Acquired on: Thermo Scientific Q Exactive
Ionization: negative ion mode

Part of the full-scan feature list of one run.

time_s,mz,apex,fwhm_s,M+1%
431,134.895,2.3e6,20,-
431,221.034,2.0e6,14,-
431,190.037,1.3e6,12,7
431,234.048,1.0e6,12,-
431,115.076,9.6e5,120,7
431,182.930,7.5e5,7,14
431,136.892,7.5e5,19,-
431,157.123,7.4e5,361,-
431,101.061,7.2e5,94,-
431,96.970,6.9e5,27,-
431,218.034,5.2e5,14,-
431,155.911,4.5e5,6,-
431,134.047,4.4e5,134,-
433,208.935,9.4e5,17,-
433,209.949,4.6e5,9,13
434,126.905,4.7e5,32,-
436,183.061,6.4e5,38,-
439,118.041,7.8e5,41,-
439,136.052,5.1e5,39,-
441,279.039,5.8e5,9,9
446,143.108,1.0e6,378,-
446,179.038,4.4e5,138,-
466,103.040,4.4e6,13,5
498,218.103,4.2e7,11,10
498,281.099,2.5e6,9,9
498,437.214,1.5e6,7,18
498,254.080,8.8e5,9,9
498,146.082,8.2e5,10,7
498,300.107,5.9e5,9,9
498,171.114,5.0e5,9,9
501,144.103,4.7e5,14,8
517,83.025,5.2e5,96,-
518,121.030,2.6e6,610,-
518,116.051,1.1e6,6,9
520,164.004,2.4e6,6,10
520,146.966,1.3e6,126,-
521,203.083,2.0e7,14,12
523,147.045,8.2e6,14,11
523,190.037,1.6e6,21,9
523,351.133,8.6e5,13,18
523,165.069,7.2e5,15,12
524,164.072,1.9e8,15,10
524,246.075,2.6e6,17,12
524,123.902,7.6e5,21,-
524,340.034,7.1e5,17,18
524,445.092,5.0e5,11,24
525,204.064,5.5e5,18,11
525,142.020,5.4e5,180,-
525,132.868,5.3e5,21,-
527,105.038,5.0e5,34,-
531,141.017,1.2e7,180,-
545,130.040,6.0e6,14,6
545,306.049,7.3e5,15,11
547,212.090,4.1e6,18,7
547,131.084,1.9e6,14,8
547,283.164,1.6e6,13,12
547,226.075,7.6e5,4,9
547,261.182,7.5e5,13,15
547,377.123,6.1e5,13,14
547,288.077,4.4e5,15,-
548,130.087,4.7e8,14,7
548,119.017,2.1e6,22,-
548,131.042,4.6e5,11,-
549,170.080,7.5e5,14,7
555,130.134,2.4e6,13,8
558,115.076,5.9e5,20,-
563,130.040,1.2e6,7,-
563,83.025,5.9e5,23,4
576,128.036,1.8e6,23,6
576,306.050,6.4e5,15,-
578,130.087,4.6e8,15,7
578,212.090,4.0e6,15,7
578,131.084,1.6e6,14,8
578,283.164,1.4e6,11,13
578,226.075,7.2e5,14,8
578,170.080,6.1e5,14,10
578,261.182,5.7e5,11,10
578,169.098,5.1e5,8,-
578,179.038,4.6e5,40,-
579,115.076,6.7e5,7,-
582,130.134,5.1e6,10,9
586,130.040,3.5e6,7,-
590,130.040,2.0e6,6,-
593,130.134,1.4e6,6,-
597,148.044,1.7e7,24,6
597,130.040,9.2e5,16,-
597,75.009,7.3e5,116,-
597,230.047,6.9e5,21,7
606,217.003,3.1e6,116,6
606,201.026,1.2e6,40,6
607,156.991,4.6e5,79,-
607,130.135,4.4e5,14,-
609,174.992,7.5e5,33,5
612,298.161,2.9e6,9,6
613,199.969,2.3e6,11,3
614,196.062,3.7e6,10,10
614,99.006,9.9e5,97,-
614,149.047,4.9e5,16,-
616,165.019,1.9e6,7,8
616,194.906,8.1e5,24,-
616,316.117,6.9e5,6,4
616,187.098,4.5e5,7,9
617,116.929,1.9e6,16,-
617,265.083,1.6e6,10,11
619,284.145,7.5e5,9,5
619,134.895,5.4e5,16,-
627,180.143,1.0e6,11,10
630,180.067,1.0e8,14,10
630,262.070,1.8e6,17,11
630,119.050,1.7e6,14,10
630,163.040,1.6e6,14,9
630,400.112,7.9e5,14,14
630,115.077,7.0e5,108,-
632,383.123,3.9e6,11,17
632,265.044,1.1e6,14,8
632,93.035,1.1e6,14,6
632,361.141,6.7e5,10,19
633,202.049,1.9e6,24,9
634,405.105,5.4e5,17,-
637,180.144,6.3e5,11,-
646,357.110,1.9e6,16,16
646,116.111,5.5e5,4,-
649,116.032,3.1e6,6,6
653,116.072,2.4e8,15,0
653,117.075,1.3e7,15,2
653,156.064,5.4e5,18,8
654,94.981,4.3e6,77,-
654,198.075,1.4e6,17,9
656,123.902,4.7e5,17,-
657,116.111,3.5e6,6,6
661,101.061,5.1e5,183,-
666,116.112,1.2e6,21,-
666,116.032,9.6e5,10,-
670,172.958,4.5e5,73,-
673,116.032,6.0e5,12,-
680,194.906,5.1e5,16,-
683,285.002,6.4e5,11,9
688,184.996,1.1e6,7,-
690,248.072,7.9e6,38,-
690,247.069,6.4e5,38,-
691,366.150,1.1e6,25,-
691,92.063,5.6e5,15,-
693,223.050,4.7e6,29,-
693,302.156,6.5e5,22,6
693,115.077,6.3e5,268,-
693,245.221,5.9e5,15,-
694,143.024,8.6e5,35,-
695,91.031,1.7e6,11,-
695,244.976,6.5e5,14,-
695,73.029,5.9e5,119,8
697,246.101,1.7e6,21,-
697,220.050,1.3e6,29,-
697,327.101,9.5e5,27,7
697,92.007,7.0e5,14,-
697,74.044,6.4e5,18,-
697,74.003,5.3e5,11,-
697,76.039,4.8e5,8,-
697,103.022,4.6e5,24,-
698,221.053,1.5e7,29,-
698,370.157,4.8e6,19,-
698,131.045,1.4e6,19,-
698,247.102,1.2e6,21,-
698,122.045,1.1e6,14,-
698,431.181,9.7e5,18,-
700,89.043,4.1e6,21,-
700,90.019,3.6e6,21,-
700,245.219,7.6e5,18,-
701,185.076,2.0e8,21,0
701,92.034,4.9e7,21,0
701,74.024,3.3e7,21,-
701,118.041,3.0e7,21,-
701,167.066,2.3e7,21,0
701,105.038,1.7e7,22,3
701,184.073,1.6e7,21,-
701,149.055,1.4e7,21,-
701,136.052,5.6e6,21,-
701,100.031,2.3e6,21,-
701,183.070,1.4e6,21,-
701,148.052,1.2e6,21,-
701,231.082,1.1e6,21,6
701,87.027,9.2e5,19,-
702,245.097,8.1e7,21,-
702,371.160,3.1e7,21,0
702,123.048,2.1e7,21,0
702,244.094,6.4e6,21,-
702,154.062,4.2e6,21,-
702,75.000,2.1e6,22,-
702,117.038,2.1e6,21,-
702,91.031,2.1e6,11,-
702,166.062,1.9e6,22,-
702,73.020,1.4e6,21,-
702,104.035,9.9e5,19,-
704,185.156,2.1e6,7,-
704,117.019,1.1e6,14,6
707,379.146,3.1e7,29,0
707,378.149,7.1e6,28,-
707,378.143,4.6e6,29,-
707,267.079,6.5e5,31,-
708,565.229,2.4e6,31,2
708,377.146,1.1e6,28,-
